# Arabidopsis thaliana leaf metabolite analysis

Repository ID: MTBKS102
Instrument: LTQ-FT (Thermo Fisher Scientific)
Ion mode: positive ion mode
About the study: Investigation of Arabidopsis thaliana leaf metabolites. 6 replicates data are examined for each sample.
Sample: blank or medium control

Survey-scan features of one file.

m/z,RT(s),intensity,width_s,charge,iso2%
249.206,569,1.5e4,29,-,-
377.041,569,7.2e3,36,-,-
310.000,571,9.4e3,39,-,-
311.001,571,8.1e3,29,-,-
1101.642,573,5.2e3,27,-,-
236.184,576,1.2e4,5,-,-
540.612,576,6.6e3,9,-,-
235.183,578,1.7e4,7,-,-
236.184,578,1.5e4,15,-,-
377.041,578,6.4e3,6,-,-
378.039,580,6.5e3,33,-,-
609.264,580,7.0e3,111,-,-
610.294,580,5.6e3,16,-,-
810.743,580,4.5e3,9,-,-
307.995,581,3.7e3,25,-,-
810.888,583,5.6e3,37,-,-
607.265,584,5.8e3,10,-,-
380.036,587,3.6e3,8,-,-
236.185,594,4.1e3,7,-,-
380.032,595,1.5e4,106,-,-
1118.667,595,4.1e3,12,-,-
1101.643,597,5.1e3,8,-,-
376.033,597,3.8e3,5,-,-
311.995,599,1.6e4,23,-,-
249.206,600,1.4e4,14,-,-
271.188,606,5.7e3,25,-,-
821.405,607,7.4e3,33,-,-
307.996,607,3.9e3,20,-,-
236.184,610,1.5e4,19,-,-
311.995,616,1.4e4,5,-,-
236.184,617,1.4e4,14,-,-
810.888,620,4.8e3,33,-,-
235.182,622,1.6e4,4,-,-
311.995,623,1.5e4,10,-,-
249.206,624,9.9e3,7,-,-
607.265,624,5.2e3,18,-,-
235.177,625,9.9e3,13,-,-
818.412,627,6.8e3,21,-,-
309.993,628,4.7e3,49,-,-
1101.642,629,3.8e3,18,-,-
249.207,630,3.9e3,6,-,-
249.206,631,1.6e4,20,-,-
379.038,631,8.9e3,16,-,-
236.184,633,1.7e4,11,-,-
810.387,633,6.4e3,39,-,-
376.031,633,3.7e3,8,-,-
271.188,636,5.2e3,25,-,-
311.995,637,1.3e4,6,-,-
309.993,640,2.4e3,5,-,-
1148.758,642,3.1e3,6,-,-
236.184,644,1.5e4,16,-,-
249.207,644,1.4e4,8,-,-
953.438,644,9.7e3,10,-,-
309.004,644,7.3e3,36,-,-
376.032,644,4.4e3,5,-,-
607.265,647,5.7e3,7,-,-
311.995,648,1.6e4,19,-,-
309.993,648,3.6e3,6,-,-
1102.647,649,3.6e3,12,-,-
953.430,656,8.6e3,6,-,-
611.287,656,6.9e3,45,-,-
307.996,657,4.7e3,21,-,-
249.207,659,1.1e4,9,-,-
379.038,661,6.7e3,18,-,-
235.178,663,8.5e3,35,-,-
810.386,663,5.3e3,30,-,-
236.184,666,1.6e4,17,-,-
810.888,666,4.9e3,17,-,-
249.206,669,1.4e4,7,-,-
271.188,672,6.8e3,9,-,-
249.206,675,1.3e4,15,-,-
308.003,676,6.8e3,8,-,-
376.042,677,6.3e3,8,-,-
249.207,678,1.3e4,8,-,-
810.886,679,4.6e3,11,-,-
311.996,680,4.9e3,8,-,-
309.993,681,4.5e3,12,-,-
811.919,683,1.3e4,42,-,-
379.038,685,8.6e3,16,-,-
1101.643,686,6.2e3,40,-,-
376.042,689,8.2e3,11,-,-
609.264,692,5.4e3,17,-,-
249.206,694,1.4e4,6,-,-
236.184,695,1.5e4,6,-,-
311.996,696,8.7e3,5,-,-
380.032,698,1.5e4,24,-,-
818.413,701,6.2e3,13,-,-
810.888,704,4.7e3,36,-,-
236.184,706,1.5e4,34,-,-
249.206,707,1.5e4,11,-,-
609.263,708,3.9e3,5,-,-
1118.670,710,3.2e3,13,-,-
378.039,712,8.0e3,10,-,-
611.287,716,6.3e3,22,-,-
249.206,717,1.4e4,13,-,-
376.042,717,7.0e3,12,-,-
309.993,717,4.0e3,22,-,-
610.295,717,3.5e3,8,-,-
380.032,718,1.4e4,8,-,-
271.188,719,5.9e3,32,-,-
